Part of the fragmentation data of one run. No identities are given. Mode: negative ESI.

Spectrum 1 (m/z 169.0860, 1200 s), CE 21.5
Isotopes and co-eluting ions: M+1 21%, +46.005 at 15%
53.3754 : 4
56.4348 : 5
57.5785 : 4
59.1420 : 5
60.1903 : 5
61.1434 : 5
68.6691 : 4
70.3171 : 44
71.0486 : 12
80.1353 : 4
97.2642 : 5
125.0957 : 100
143.5078 : 4
169.0860 : 31

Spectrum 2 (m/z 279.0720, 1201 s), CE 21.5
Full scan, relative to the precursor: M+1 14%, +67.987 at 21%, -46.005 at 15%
54.3211 : 29
57.7463 : 28
70.1286 : 30
71.1966 : 71
71.2006 : 86
71.2039 : 45
129.0183 : 100
136.3551 : 32
154.3352 : 31
162.7111 : 29

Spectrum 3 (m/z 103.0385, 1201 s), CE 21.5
57.0331 : 100
59.0486 : 19
99.9236 : 10
100.9240 : 16
103.0385 : 38

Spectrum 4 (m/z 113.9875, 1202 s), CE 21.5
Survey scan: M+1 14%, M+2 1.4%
59.0486 : 4
68.9942 : 100
69.9975 : 93
71.0494 : 5
71.0536 : 7
89.9365 : 2
97.9297 : 10
113.9875 : 17

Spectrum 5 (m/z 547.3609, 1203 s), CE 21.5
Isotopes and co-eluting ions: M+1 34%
68.9940 : 13
78.0365 : 5
103.9057 : 6
112.9841 : 100
134.0519 : 5
517.5146 : 6
523.4202 : 6

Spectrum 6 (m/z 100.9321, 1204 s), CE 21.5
99.1305 : 1
100.9321 : 100

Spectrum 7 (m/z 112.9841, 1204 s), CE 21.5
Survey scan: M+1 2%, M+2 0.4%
68.9942 : 100
112.9841 : 10

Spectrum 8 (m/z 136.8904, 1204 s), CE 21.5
59.9697 : 3
93.0331 : 12
93.0441 : 4
136.8904 : 100

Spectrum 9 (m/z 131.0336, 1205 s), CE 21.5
61.0450 : 10
85.0645 : 11
87.0434 : 53
99.9245 : 55
113.9248 : 100
131.0338 : 24

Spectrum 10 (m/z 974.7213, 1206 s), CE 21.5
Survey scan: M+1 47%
88.8752 : 3
157.0546 : 3
255.2307 : 14
277.2177 : 32
279.2323 : 12
520.4382 : 4
595.5607 : 3
630.3332 : 3
905.5982 : 4
974.7220 : 100

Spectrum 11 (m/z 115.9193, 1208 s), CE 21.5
70.8732 : 2
99.9242 : 11
115.9193 : 100

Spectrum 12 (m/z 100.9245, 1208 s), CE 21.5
70.9913 : 2
100.9245 : 100

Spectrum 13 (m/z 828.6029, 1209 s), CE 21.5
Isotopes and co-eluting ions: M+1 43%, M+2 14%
100.9320 : 16
115.9194 : 30
158.9743 : 100
182.0426 : 3
200.0762 : 3
219.2591 : 3
219.2778 : 7
234.8212 : 3
260.3185 : 3
356.7431 : 3
487.5724 : 3
683.3942 : 3

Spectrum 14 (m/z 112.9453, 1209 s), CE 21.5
68.9942 : 100

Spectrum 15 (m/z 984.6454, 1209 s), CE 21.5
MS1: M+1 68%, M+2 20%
100.9320 : 19
115.9193 : 52
158.9744 : 100

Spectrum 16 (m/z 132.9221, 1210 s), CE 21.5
100.9321 : 6
115.9193 : 100
116.9194 : 4
132.9221 : 22

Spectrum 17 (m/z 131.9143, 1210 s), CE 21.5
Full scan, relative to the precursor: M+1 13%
70.9304 : 11
70.9337 : 3
99.9242 : 11
100.9321 : 7
115.9193 : 100

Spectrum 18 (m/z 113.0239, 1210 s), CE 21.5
68.9942 : 100

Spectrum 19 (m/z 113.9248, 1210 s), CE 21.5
50.9603 : 3
68.9942 : 100
69.9976 : 86
94.9338 : 3
97.9298 : 10
108.9975 : 2
113.9248 : 90

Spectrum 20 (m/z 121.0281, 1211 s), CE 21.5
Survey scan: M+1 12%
57.1241 : 2
67.1539 : 2
70.5256 : 16
121.0281 : 100

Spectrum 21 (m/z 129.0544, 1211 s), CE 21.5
56.2319 : 12
57.9237 : 14
61.2612 : 14
61.5690 : 13
61.7714 : 13
70.6563 : 100
85.0280 : 24

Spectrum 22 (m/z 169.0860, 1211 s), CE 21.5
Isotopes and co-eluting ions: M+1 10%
101.1092 : 7
115.0225 : 6
125.0957 : 100
169.0861 : 40

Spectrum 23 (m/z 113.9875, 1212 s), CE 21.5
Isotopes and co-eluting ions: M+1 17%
59.0487 : 3
68.9942 : 100
69.9975 : 87
97.9298 : 9
113.9877 : 18

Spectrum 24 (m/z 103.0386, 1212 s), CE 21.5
57.0330 : 100
59.0487 : 18
103.0383 : 27

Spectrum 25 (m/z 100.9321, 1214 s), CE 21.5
56.3641 : 1
56.7136 : 1
70.2804 : 8
70.2847 : 4
74.2489 : 1
100.9321 : 100

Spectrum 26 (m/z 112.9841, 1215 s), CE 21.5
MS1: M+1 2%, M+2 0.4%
68.9942 : 100
112.9842 : 10

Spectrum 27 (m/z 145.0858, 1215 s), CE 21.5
69.8854 : 2
69.8895 : 12
83.0488 : 6
99.9242 : 4
100.9321 : 38
101.0593 : 6
101.9322 : 4
115.9193 : 100
116.9194 : 12
116.9272 : 3
145.0861 : 4

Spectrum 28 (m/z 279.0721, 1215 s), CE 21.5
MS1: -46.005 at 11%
61.9825 : 14
71.0515 : 100
99.0070 : 25
109.8977 : 16
129.0177 : 54
202.0025 : 20
274.7664 : 19

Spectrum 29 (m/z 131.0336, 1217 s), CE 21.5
85.0642 : 35
87.0437 : 100
99.9242 : 42
113.9247 : 71
131.0335 : 49

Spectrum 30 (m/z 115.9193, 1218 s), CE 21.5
97.9298 : 1
99.9243 : 12
115.9193 : 100

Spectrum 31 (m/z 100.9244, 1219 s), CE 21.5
68.0477 : 4
100.9245 : 100

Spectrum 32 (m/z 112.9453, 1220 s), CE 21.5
68.9942 : 100

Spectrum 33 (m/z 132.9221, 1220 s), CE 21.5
100.9320 : 4
115.9193 : 100
116.9194 : 4
132.9221 : 23

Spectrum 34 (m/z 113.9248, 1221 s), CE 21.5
56.9254 : 3
59.0485 : 3
68.9942 : 100
69.9975 : 85
70.9241 : 3
70.9260 : 4
70.9303 : 15
97.9299 : 8
113.9248 : 53

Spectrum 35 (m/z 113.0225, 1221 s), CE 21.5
68.9942 : 100

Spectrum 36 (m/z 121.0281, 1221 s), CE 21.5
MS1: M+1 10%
69.1624 : 2
70.5239 : 7
70.5283 : 8
90.3917 : 2
121.0281 : 100

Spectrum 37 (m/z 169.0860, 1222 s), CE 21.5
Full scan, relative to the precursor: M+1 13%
53.0495 : 4
71.0484 : 8
91.8870 : 4
97.0644 : 7
123.1071 : 4
125.0958 : 100
146.1067 : 5
169.0860 : 29

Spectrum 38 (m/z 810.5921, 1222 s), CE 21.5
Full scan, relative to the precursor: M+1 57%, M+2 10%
100.9321 : 20
115.9193 : 46
158.9743 : 100

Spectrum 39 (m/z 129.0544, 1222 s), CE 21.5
81.1173 : 44
85.0280 : 100
87.9116 : 56

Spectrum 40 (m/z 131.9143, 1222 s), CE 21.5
66.0104 : 2
99.9242 : 10
100.9320 : 6
115.9192 : 100

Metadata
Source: Solanum lycopersicum
MS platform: Thermo Q Exactive Plus Orbitrap
Study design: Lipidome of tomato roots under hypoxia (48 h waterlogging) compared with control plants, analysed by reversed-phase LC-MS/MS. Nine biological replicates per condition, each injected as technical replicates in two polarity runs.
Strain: Moneymaker
Method: C30 reversed phase, negative mode
Treatment: hypoxia (48 h waterlogging)
Extract: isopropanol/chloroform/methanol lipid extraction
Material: roots
Data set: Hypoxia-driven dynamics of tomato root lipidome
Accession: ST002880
